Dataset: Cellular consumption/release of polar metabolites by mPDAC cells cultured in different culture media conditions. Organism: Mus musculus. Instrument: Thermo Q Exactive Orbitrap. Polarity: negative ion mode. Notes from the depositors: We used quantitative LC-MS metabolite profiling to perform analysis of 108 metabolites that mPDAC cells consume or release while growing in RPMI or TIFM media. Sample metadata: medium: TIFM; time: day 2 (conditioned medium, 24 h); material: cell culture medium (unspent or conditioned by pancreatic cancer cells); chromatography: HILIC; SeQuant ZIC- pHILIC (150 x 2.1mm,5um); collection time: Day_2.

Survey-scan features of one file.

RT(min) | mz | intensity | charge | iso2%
4.73 | 103.041 | 7.7e5 | 1 | -
4.75 | 87.009 | 9.6e5 | - | -
4.77 | 94.981 | 4.5e6 | - | -
4.77 | 104.000 | 1.4e6 | - | -
4.79 | 227.999 | 3.0e5 | 1 | -
4.81 | 96.971 | 4.7e5 | - | -
4.83 | 116.930 | 6.7e5 | - | -
4.87 | 87.009 | 2.3e6 | 1 | 1
4.87 | 178.053 | 8.7e5 | 1 | -
4.89 | 110.977 | 2.7e5 | - | -
5.00 | 96.971 | 4.6e5 | - | -
5.02 | 110.977 | 6.0e5 | - | -
5.05 | 94.981 | 4.7e6 | - | -
5.11 | 96.971 | 4.9e5 | - | -
5.13 | 94.981 | 5.0e6 | - | -
5.13 | 100.986 | 4.6e5 | - | -
5.15 | 112.053 | 2.9e6 | 1 | -
5.15 | 218.105 | 1.8e6 | 1 | 1
5.15 | 115.071 | 5.4e5 | 1 | -
5.25 | 84.010 | 9.4e5 | - | -
5.35 | 82.955 | 3.3e5 | - | -
5.39 | 94.981 | 5.2e6 | - | -
5.39 | 327.026 | 9.2e5 | 1 | 33
5.43 | 96.971 | 4.6e5 | - | -
5.45 | 164.073 | 4.7e6 | 1 | -
5.45 | 408.145 | 6.2e5 | 1 | 4
5.45 | 244.067 | 5.2e5 | 1 | -
5.47 | 306.060 | 1.1e6 | 1 | 2
5.47 | 130.052 | 3.7e5 | 1 | -
5.49 | 111.021 | 3.8e6 | 1 | 1
5.49 | 495.121 | 3.0e5 | 1 | 7
5.51 | 243.064 | 5.6e6 | - | -
5.53 | 94.981 | 5.5e6 | - | -
5.53 | 279.041 | 3.4e5 | - | -
5.59 | 104.000 | 1.4e6 | - | -
5.65 | 100.986 | 4.2e5 | - | -
5.69 | 142.052 | 1.1e6 | - | -
5.71 | 148.072 | 1.5e6 | - | -
5.73 | 84.010 | 1.1e6 | - | -
5.73 | 116.929 | 6.3e5 | - | -
5.73 | 272.885 | 5.4e5 | - | -
5.75 | 142.052 | 1.3e6 | 1 | -
5.75 | 172.959 | 9.9e5 | - | -
5.77 | 94.051 | 1.9e6 | - | -
5.77 | 148.072 | 1.6e6 | - | -
5.79 | 94.981 | 5.5e6 | - | -
5.79 | 120.047 | 2.9e5 | - | -
5.83 | 103.041 | 1.9e6 | 1 | -
5.83 | 104.000 | 1.4e6 | - | -
5.83 | 107.054 | 1.3e6 | - | -
5.85 | 94.981 | 5.8e6 | - | -
5.89 | 89.025 | 1.7e6 | - | -
5.91 | 140.049 | 4.3e5 | - | -
5.91 | 293.054 | 3.8e5 | - | -
5.93 | 135.032 | 1.4e7 | 1 | -
5.93 | 157.014 | 3.4e5 | - | -
5.97 | 96.970 | 4.9e5 | - | -
6.01 | 92.035 | 8.6e6 | - | -
6.05 | 89.025 | 8.4e7 | - | -
6.07 | 366.966 | 3.6e5 | 1 | -
6.09 | 94.981 | 6.3e6 | - | -
6.09 | 288.988 | 9.7e5 | - | -
6.11 | 270.977 | 6.3e5 | - | -
6.13 | 92.035 | 4.5e7 | - | -
6.15 | 89.017 | 6.1e5 | - | -
6.17 | 92.035 | 4.1e7 | - | -
6.17 | 130.088 | 1.8e7 | 1 | -
6.19 | 189.057 | 3.7e6 | 1 | 16
6.19 | 133.032 | 4.8e5 | - | -
6.19 | 179.057 | 2.7e5 | - | -
6.20 | 89.025 | 2.0e8 | 1 | -
6.20 | 187.043 | 3.8e7 | 1 | 1
6.20 | 190.054 | 1.6e7 | 1 | 1
6.20 | 186.047 | 9.2e6 | 1 | 25
6.20 | 90.028 | 6.2e6 | 1 | 7
6.20 | 115.021 | 8.9e5 | - | -
6.20 | 192.067 | 4.0e5 | - | -
6.22 | 92.035 | 4.6e7 | 1 | -
6.22 | 193.064 | 1.4e6 | - | -
6.22 | 221.014 | 1.0e6 | - | -
6.22 | 224.024 | 4.2e5 | - | -
6.22 | 211.010 | 3.4e5 | - | -
6.24 | 89.033 | 4.7e5 | - | -
6.24 | 89.014 | 4.7e5 | - | -
6.24 | 89.020 | 3.9e5 | - | -
6.26 | 89.017 | 8.9e5 | - | -
6.26 | 89.036 | 3.4e5 | - | -
6.30 | 89.018 | 5.5e5 | - | -
6.30 | 89.033 | 5.0e5 | - | -
6.32 | 89.028 | 2.6e6 | - | -
6.32 | 89.028 | 1.1e6 | - | -
6.32 | 89.030 | 4.5e5 | - | -
6.34 | 89.028 | 9.1e5 | - | -
6.36 | 221.014 | 9.7e5 | - | -
6.36 | 89.023 | 7.8e5 | - | -
6.36 | 123.990 | 7.0e5 | - | -
6.36 | 224.024 | 3.8e5 | - | -
6.38 | 94.981 | 6.1e6 | - | -
6.40 | 146.967 | 2.4e6 | - | -
6.48 | 313.933 | 4.0e5 | 1 | 11
6.50 | 94.981 | 5.8e6 | - | -
6.50 | 235.955 | 3.3e6 | - | -
6.50 | 236.955 | 3.2e5 | 1 | -
6.54 | 92.035 | 4.5e6 | - | -
6.62 | 130.088 | 8.9e6 | 1 | -
6.62 | 100.986 | 4.8e5 | - | -
6.64 | 187.043 | 2.9e6 | 1 | -
6.64 | 190.054 | 1.1e6 | - | -
6.64 | 186.047 | 7.0e5 | - | -
6.64 | 96.971 | 5.0e5 | - | -
6.64 | 189.057 | 2.7e5 | - | -
6.66 | 94.981 | 6.2e6 | - | -
6.68 | 178.074 | 1.9e6 | 1 | 1
6.68 | 271.064 | 7.6e5 | 1 | -
6.68 | 116.073 | 6.6e5 | 1 | -
6.70 | 128.036 | 4.8e6 | - | -
6.70 | 267.076 | 1.3e6 | 1 | 2
6.78 | 94.981 | 6.2e6 | - | -
6.82 | 84.010 | 1.7e6 | - | -
6.84 | 104.000 | 1.4e6 | - | -
6.84 | 322.012 | 3.3e5 | 1 | 10
6.87 | 148.045 | 3.8e6 | 1 | 3
6.91 | 133.053 | 1.0e7 | - | -
6.91 | 84.010 | 1.7e6 | - | -
6.91 | 184.074 | 3.5e5 | 1 | -
6.95 | 203.084 | 1.1e6 | 1 | -
6.97 | 128.036 | 2.7e7 | - | -
6.97 | 91.004 | 8.6e5 | - | -
7.05 | 128.036 | 3.5e7 | - | -
7.11 | 133.053 | 2.2e7 | - | -
7.13 | 155.011 | 2.4e6 | 1 | -
7.13 | 84.010 | 1.6e6 | - | -
7.13 | 111.021 | 3.3e5 | - | -
7.15 | 128.032 | 3.3e5 | - | -
7.17 | 242.080 | 2.8e5 | 1 | -
7.19 | 91.004 | 5.7e6 | - | -
7.21 | 128.036 | 5.3e7 | 1 | 1
7.21 | 133.053 | 2.6e7 | 1 | 1
7.21 | 132.050 | 7.8e5 | - | -
7.21 | 257.080 | 6.6e5 | 1 | -
7.21 | 262.097 | 5.4e5 | 1 | -
7.29 | 302.003 | 2.4e6 | - | -
7.31 | 307.020 | 1.2e6 | - | -
7.39 | 187.074 | 6.2e5 | 1 | -
7.41 | 91.004 | 1.0e7 | 1 | 1
7.41 | 140.987 | 8.3e5 | - | -
7.43 | 239.061 | 4.9e5 | 1 | -
7.43 | 272.885 | 4.3e5 | - | -
7.43 | 218.965 | 4.0e5 | - | -
7.43 | 146.047 | 3.7e5 | 1 | -
7.45 | 94.981 | 3.7e6 | - | -
7.45 | 89.025 | 1.4e6 | - | -
7.45 | 144.031 | 4.7e5 | 1 | -
7.47 | 197.105 | 2.9e5 | - | -
7.53 | 84.010 | 2.0e6 | - | -
7.53 | 194.908 | 1.8e6 | - | -
7.55 | 195.907 | 2.6e5 | - | -
7.57 | 94.981 | 6.5e6 | - | -
7.57 | 104.000 | 1.5e6 | - | -
7.57 | 173.959 | 2.9e5 | 1 | -
7.59 | 235.956 | 6.8e5 | - | -
7.59 | 232.927 | 4.2e5 | - | -
7.67 | 94.981 | 7.4e6 | - | -
7.69 | 121.089 | 2.7e5 | - | -
7.71 | 116.073 | 7.7e6 | 1 | -
7.73 | 89.025 | 8.5e5 | - | -
7.77 | 214.024 | 3.1e5 | 1 | -
7.79 | 151.027 | 1.9e7 | 1 | -
7.81 | 303.062 | 9.8e5 | 1 | -
7.81 | 100.986 | 4.2e5 | - | -
7.83 | 324.994 | 2.9e5 | 1 | 8
7.89 | 94.981 | 8.2e6 | - | -
7.91 | 104.000 | 1.6e6 | - | -
7.93 | 172.959 | 3.1e6 | - | -
7.99 | 181.102 | 6.0e5 | - | -
8.03 | 114.057 | 5.6e6 | 1 | -
8.03 | 119.074 | 2.7e6 | - | -
8.03 | 84.010 | 2.5e6 | - | -
8.03 | 271.143 | 3.6e5 | - | -
8.05 | 104.000 | 1.8e6 | 1 | -
8.05 | 116.929 | 6.0e5 | - | -
8.07 | 156.079 | 8.4e7 | - | -
8.09 | 256.005 | 4.2e5 | - | -
8.09 | 321.172 | 2.8e5 | - | -
8.11 | 425.126 | 2.8e5 | - | -
8.13 | 260.054 | 1.8e6 | - | -
8.13 | 485.228 | 4.7e5 | - | -
8.15 | 182.966 | 1.9e6 | - | -
8.15 | 313.166 | 1.4e6 | - | -
8.15 | 486.224 | 1.0e6 | - | -
8.15 | 202.085 | 5.4e5 | - | -
8.15 | 76.971 | 2.7e5 | - | -
8.17 | 156.079 | 1.4e8 | 1 | 1
8.17 | 321.152 | 6.4e7 | 1 | 2
8.17 | 320.156 | 1.5e7 | - | -
8.17 | 94.981 | 1.1e7 | - | -
8.17 | 155.076 | 4.2e6 | - | -
8.17 | 178.061 | 7.4e5 | - | -
8.17 | 92.035 | 4.9e5 | - | -
8.17 | 95.981 | 4.7e5 | - | -
